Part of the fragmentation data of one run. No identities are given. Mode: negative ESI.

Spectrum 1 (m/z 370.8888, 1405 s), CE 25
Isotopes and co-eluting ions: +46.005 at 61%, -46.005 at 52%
82.015   13
166.924   100
174.956   60
217.946   22
234.915   33
258.891   15
274.767   16
302.935   17
324.863   14
327.088   15
367.657   14

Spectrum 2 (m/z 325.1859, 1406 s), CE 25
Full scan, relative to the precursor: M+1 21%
87.011   5
108.924   7
126.904   6
146.961   11
174.956   26
178.949   8
189.008   39
216.111   9
257.037   6
315.897   5
316.819   5
325.185   100

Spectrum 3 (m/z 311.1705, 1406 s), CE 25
146.961   9
174.956   100
223.041   1
242.944   3
282.880   6
311.170   4

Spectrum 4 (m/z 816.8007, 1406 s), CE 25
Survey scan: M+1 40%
84.018   31
123.928   44
143.000   38
408.874   100
476.864   75
649.118   44

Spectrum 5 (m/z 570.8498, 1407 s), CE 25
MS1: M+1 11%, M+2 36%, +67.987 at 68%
123.858   4
146.960   5
174.956   32
215.964   8
215.984   4
276.332   4
304.915   100
366.896   5
434.873   35

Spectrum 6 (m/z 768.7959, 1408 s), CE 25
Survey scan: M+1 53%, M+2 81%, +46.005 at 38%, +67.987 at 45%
112.984   40
123.075   16
174.956   23
295.154   17
304.915   100
434.872   43
564.835   40
679.901   23

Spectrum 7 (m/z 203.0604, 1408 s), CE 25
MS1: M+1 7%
114.938   5
115.920   1
118.966   9
146.960   2
156.999   4
158.998   5
161.013   100
175.065   2
201.045   2
203.060   23

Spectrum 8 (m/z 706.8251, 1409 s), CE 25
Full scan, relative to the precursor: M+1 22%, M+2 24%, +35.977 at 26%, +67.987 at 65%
112.985   19
174.956   25
215.957   14
304.916   100
434.875   98
497.715   7
555.674   8

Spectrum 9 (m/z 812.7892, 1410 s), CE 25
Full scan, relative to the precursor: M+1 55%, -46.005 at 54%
81.037   56
112.985   98
115.880   61
404.864   60
540.844   100
667.221   63
801.420   71

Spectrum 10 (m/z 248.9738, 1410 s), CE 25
112.985   81
136.909   1
152.917   1
180.913   33
180.923   9
180.973   2
198.924   3
220.911   1
248.974   100

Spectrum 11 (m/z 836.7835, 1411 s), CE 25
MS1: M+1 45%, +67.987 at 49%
112.985   67
119.127   44
174.957   56
304.915   100
509.270   58
564.835   57

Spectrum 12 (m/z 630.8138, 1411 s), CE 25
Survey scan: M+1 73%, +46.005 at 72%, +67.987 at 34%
87.419   56
118.055   59
426.852   100

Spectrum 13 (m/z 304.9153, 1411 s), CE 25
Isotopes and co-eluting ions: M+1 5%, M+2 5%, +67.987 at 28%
146.961   17
174.956   100
248.925   1
276.920   2
304.915   3

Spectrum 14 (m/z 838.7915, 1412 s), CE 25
82.025   72
109.412   74
112.985   75
361.243   100

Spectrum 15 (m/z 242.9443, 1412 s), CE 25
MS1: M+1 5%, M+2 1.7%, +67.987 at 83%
146.961   27
148.957   1
174.956   100

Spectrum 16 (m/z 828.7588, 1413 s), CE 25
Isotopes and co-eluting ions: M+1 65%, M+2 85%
112.985   100
145.897   46
507.714   52
702.624   67

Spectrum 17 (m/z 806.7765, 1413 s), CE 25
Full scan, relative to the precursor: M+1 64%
89.015   41
112.985   100
215.178   80
534.828   55
650.188   48

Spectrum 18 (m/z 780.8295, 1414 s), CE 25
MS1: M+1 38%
106.874   15
107.080   14
112.985   32
174.957   21
213.770   42
301.947   18
304.914   100
372.907   23

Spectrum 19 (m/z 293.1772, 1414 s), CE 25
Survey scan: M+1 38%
81.944   27
89.024   98
156.896   65
157.012   90
178.949   48
221.156   79
222.876   34
224.939   77
236.106   100
250.921   68
293.179   74

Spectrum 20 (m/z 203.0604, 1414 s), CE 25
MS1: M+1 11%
114.930   1
114.938   7
115.921   1
118.966   8
146.961   1
156.999   5
158.998   4
161.013   100
175.066   2
184.876   1
201.045   2
203.060   25

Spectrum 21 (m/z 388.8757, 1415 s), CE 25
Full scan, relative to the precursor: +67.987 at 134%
146.961   6
174.956   100
252.908   12
276.896   8

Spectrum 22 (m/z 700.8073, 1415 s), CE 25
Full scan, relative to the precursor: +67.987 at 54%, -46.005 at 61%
99.877   15
112.985   52
157.951   17
174.956   39
175.197   17
214.935   24
304.915   100
434.873   62
564.835   24
567.920   18

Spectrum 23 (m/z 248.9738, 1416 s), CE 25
112.985   99
136.909   2
136.932   2
152.917   1
180.912   36
180.924   12
180.974   3
198.924   3
215.954   1
220.912   2
248.974   100

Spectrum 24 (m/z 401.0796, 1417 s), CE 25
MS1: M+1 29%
112.985   100
124.043   22
174.956   32
214.858   36
248.904   38
264.874   37
264.938   36
286.959   22
301.910   20
313.099   35
331.110   99
333.003   20
350.873   23
357.091   81

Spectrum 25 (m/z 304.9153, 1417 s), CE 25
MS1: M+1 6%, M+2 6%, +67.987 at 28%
146.961   17
174.956   100
248.925   1
276.920   1
304.915   4

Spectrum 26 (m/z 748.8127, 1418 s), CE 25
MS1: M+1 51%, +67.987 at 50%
112.985   41
174.955   20
191.161   17
213.811   63
254.866   19
278.917   19
408.875   100
418.958   16
476.864   72
525.409   22

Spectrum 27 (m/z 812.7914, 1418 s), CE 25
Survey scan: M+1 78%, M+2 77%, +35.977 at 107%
112.985   100
274.960   68
472.861   78
531.720   70
771.297   72

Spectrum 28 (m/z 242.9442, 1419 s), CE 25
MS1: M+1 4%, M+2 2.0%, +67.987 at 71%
146.961   27
148.956   2
174.956   100

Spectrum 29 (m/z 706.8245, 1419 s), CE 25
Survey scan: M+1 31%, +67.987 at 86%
112.985   19
171.835   9
174.956   21
205.887   7
231.977   8
246.858   8
304.915   100
366.900   9
434.874   81
447.167   8
692.386   7

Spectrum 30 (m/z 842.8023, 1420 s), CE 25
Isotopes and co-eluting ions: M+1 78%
90.074   32
99.885   33
112.985   33
174.956   31
213.910   100
304.916   90
357.411   34
389.182   33
434.875   78
509.218   37

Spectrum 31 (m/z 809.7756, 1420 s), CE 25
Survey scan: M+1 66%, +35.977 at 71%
92.897   64
112.985   100
153.941   68
485.382   66
577.383   73

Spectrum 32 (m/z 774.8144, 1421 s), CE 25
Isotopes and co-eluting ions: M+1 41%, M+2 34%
112.985   39
164.931   19
174.956   39
234.252   20
304.915   100
434.874   98
502.867   31

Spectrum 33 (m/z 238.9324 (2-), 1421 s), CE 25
76.415   5
90.275   6
96.959   7
97.012   5
98.531   7
102.956   100
112.985   8
126.904   7
170.883   21
189.804   5
213.734   23
223.030   6

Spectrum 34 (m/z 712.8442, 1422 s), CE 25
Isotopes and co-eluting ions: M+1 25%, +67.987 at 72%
102.956   12
112.985   24
161.838   9
174.956   22
180.975   9
213.917   28
304.916   100
372.905   21
440.831   12
459.377   8

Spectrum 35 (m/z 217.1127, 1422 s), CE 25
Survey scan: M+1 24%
96.959   21
120.954   9
127.870   25
132.924   7
133.018   14
146.961   37
148.948   11
148.959   29
154.898   6
159.861   21
170.884   17
173.050   7
175.065   100
217.112   19

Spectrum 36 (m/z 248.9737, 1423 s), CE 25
112.985   93
136.932   1
152.917   2
180.913   33
180.924   10
180.973   2
198.921   4
215.952   1
220.909   2
248.974   100

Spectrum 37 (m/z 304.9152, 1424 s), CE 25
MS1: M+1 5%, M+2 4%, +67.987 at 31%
146.961   17
174.956   100
248.925   1
276.920   1
304.915   3

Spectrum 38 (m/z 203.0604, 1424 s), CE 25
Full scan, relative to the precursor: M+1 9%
114.938   5
118.966   10
146.960   2
156.998   4
158.997   4
161.013   100
175.064   2
201.044   3
203.060   24

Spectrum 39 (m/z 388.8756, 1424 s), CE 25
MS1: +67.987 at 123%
107.010   5
146.960   6
174.956   100
190.930   7
209.014   5
238.914   5
252.912   12
301.901   6

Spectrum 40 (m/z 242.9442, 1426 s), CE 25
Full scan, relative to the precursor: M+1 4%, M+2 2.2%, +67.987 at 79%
146.961   27
148.957   2
174.956   100
189.009   1

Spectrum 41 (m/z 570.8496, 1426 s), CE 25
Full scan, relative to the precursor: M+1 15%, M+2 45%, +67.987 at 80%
112.985   4
131.966   3
174.956   40
176.186   4
214.267   13
304.915   100
366.899   4
402.840   4
434.875   35

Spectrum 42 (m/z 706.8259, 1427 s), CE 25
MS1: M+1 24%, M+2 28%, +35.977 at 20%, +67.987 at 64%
112.985   29
174.956   25
216.029   17
223.181   10
278.919   10
304.915   100
407.122   10
434.874   87
534.305   10
570.798   12
657.638   11

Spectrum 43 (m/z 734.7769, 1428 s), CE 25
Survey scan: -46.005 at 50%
112.985   100
174.955   82
242.944   73
258.179   62
357.343   49
462.823   57

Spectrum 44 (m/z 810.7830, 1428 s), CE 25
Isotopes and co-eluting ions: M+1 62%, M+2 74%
75.078   39
102.956   55
112.985   100
216.108   59
261.246   42
262.139   43
318.827   43
484.315   48

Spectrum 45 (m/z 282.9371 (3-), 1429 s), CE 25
120.738   10
146.961   100
148.545   10
148.956   10
152.376   10
152.978   26
174.957   21
184.845   10
214.950   38
215.782   19
236.930   12
268.056   10
278.635   10
301.954   10

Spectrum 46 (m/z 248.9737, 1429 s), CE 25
112.985   97
136.931   2
152.917   1
180.913   37
180.973   3
198.923   3
220.909   1
248.974   100

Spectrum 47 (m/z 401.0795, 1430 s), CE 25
75.987   15
112.985   100
135.987   18
136.898   17
174.956   22
248.905   37
264.875   31
264.937   43
270.882   15
301.948   33
313.100   58
331.110   100
357.091   81

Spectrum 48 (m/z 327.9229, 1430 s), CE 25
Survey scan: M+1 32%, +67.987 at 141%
89.087   6
117.913   6
174.956   9
191.947   100
215.041   13
253.815   7
287.015   6
299.872   8

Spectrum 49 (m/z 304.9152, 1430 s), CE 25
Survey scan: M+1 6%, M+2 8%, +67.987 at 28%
146.961   17
174.956   100
248.924   1
276.920   1
304.916   3

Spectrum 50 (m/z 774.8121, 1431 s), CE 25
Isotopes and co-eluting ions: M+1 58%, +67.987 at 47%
112.985   39
174.955   33
250.843   20
304.917   69
336.885   21
434.875   100

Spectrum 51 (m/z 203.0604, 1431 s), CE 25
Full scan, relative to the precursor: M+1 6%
99.925   1
114.938   7
115.920   2
118.966   10
146.961   3
156.999   5
158.928   1
158.997   4
161.013   100
175.065   2
184.950   2
201.045   2
203.060   24

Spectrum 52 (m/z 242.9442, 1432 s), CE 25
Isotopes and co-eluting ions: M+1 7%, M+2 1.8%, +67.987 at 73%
146.961   26
148.956   1
174.956   100

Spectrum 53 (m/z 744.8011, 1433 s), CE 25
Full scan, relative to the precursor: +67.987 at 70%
85.059   28
102.956   28
112.985   78
121.903   28
142.042   29
209.177   27
213.936   100
404.864   69
472.846   57

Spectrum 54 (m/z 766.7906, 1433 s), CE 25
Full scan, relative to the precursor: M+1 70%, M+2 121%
112.985   100
139.139   41
261.281   37
298.128   47
341.261   42
398.417   52
494.843   55
496.332   42
514.239   42
648.002   41
675.778   41

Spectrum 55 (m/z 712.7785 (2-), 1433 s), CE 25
83.754   7
84.973   6
112.985   18
163.374   7
174.956   8
304.916   100
340.017   7
372.907   25
424.854   7
440.832   10
440.894   18
508.820   10
594.030   7
1100.071   7

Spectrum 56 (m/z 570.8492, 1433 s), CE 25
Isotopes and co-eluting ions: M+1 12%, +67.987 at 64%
127.895   4
174.956   33
194.241   4
212.198   4
212.863   5
219.253   3
298.881   5
304.915   100
434.873   29

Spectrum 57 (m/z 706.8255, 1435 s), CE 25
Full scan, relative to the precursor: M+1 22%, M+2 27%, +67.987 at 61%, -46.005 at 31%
112.985   29
174.956   17
214.796   16
214.816   11
225.902   8
267.774   9
304.915   100
393.053   9
434.874   90
502.866   12
543.752   8

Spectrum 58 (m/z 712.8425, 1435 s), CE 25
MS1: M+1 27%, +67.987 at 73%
102.956   9
112.985   17
174.957   21
198.970   6
288.936   7
304.915   100
318.902   6
330.897   6
372.906   16
440.832   13
508.821   9

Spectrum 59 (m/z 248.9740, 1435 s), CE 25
112.985   90
136.931   2
152.918   1
180.912   32
180.923   9
180.972   3
198.924   3
214.197   2
220.908   2
248.974   100

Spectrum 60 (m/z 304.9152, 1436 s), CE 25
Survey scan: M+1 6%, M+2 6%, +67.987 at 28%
146.961   17
174.956   100
248.925   1
276.921   1
304.915   3

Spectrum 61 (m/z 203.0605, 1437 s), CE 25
114.938   8
115.920   2
118.966   8
136.996   1
144.879   1
146.960   2
156.955   1
156.999   4
158.929   1
158.997   4
161.013   100
175.065   2
201.045   2
203.061   22

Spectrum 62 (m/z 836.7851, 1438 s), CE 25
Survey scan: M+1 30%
112.985   32
127.907   28
213.923   100
304.916   66
564.834   41

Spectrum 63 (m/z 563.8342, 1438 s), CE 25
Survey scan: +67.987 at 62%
76.956   31
128.138   29
213.915   100
243.201   33
340.793   32
395.487   39
529.305   36

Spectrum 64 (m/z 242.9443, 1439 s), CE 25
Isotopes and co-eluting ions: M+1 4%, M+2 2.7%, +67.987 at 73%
146.961   26
148.956   2
174.956   100

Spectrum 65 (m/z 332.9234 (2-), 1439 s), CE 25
77.679   10
90.397   10
112.985   100
146.961   11
174.956   25
180.973   18
196.887   13
215.041   19
215.063   12
248.900   18
264.936   11
265.150   34
307.025   11
325.541   10

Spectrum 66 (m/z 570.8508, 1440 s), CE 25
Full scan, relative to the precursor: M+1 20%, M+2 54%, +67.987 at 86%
174.956   37
182.209   4
206.015   4
214.152   4
214.237   12
214.258   4
292.028   3
304.915   100
366.896   5
434.876   32
478.696   5

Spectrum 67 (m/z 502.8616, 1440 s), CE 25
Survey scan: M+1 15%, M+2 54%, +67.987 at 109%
106.067   4
117.041   3
134.027   4
174.956   48
229.752   4
264.152   4
301.950   8
304.915   100
434.875   14
434.971   5

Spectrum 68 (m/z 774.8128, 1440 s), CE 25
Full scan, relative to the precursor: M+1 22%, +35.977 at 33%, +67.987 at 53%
112.985   50
174.957   26
304.915   83
352.918   20
379.223   21
434.875   100
484.160   21
502.867   23
543.116   18
614.693   19
694.170   22

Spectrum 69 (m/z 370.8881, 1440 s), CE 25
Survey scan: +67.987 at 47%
166.925   100
171.127   13
174.955   61
216.128   15
234.915   25

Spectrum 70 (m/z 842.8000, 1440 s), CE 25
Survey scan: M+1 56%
112.985   56
200.193   41
202.762   43
204.795   44
283.929   47
301.904   86
304.917   72
434.875   100
552.608   46
744.982   50

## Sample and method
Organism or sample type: Homo sapiens
Acquired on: ABI Sciex 6600 TripleTOF
Preparation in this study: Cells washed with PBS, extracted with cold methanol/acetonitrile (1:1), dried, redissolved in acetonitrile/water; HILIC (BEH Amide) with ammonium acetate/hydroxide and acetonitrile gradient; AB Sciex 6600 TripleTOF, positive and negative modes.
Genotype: wild type
Strain: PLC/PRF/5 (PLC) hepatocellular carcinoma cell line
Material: Cultured cells
Run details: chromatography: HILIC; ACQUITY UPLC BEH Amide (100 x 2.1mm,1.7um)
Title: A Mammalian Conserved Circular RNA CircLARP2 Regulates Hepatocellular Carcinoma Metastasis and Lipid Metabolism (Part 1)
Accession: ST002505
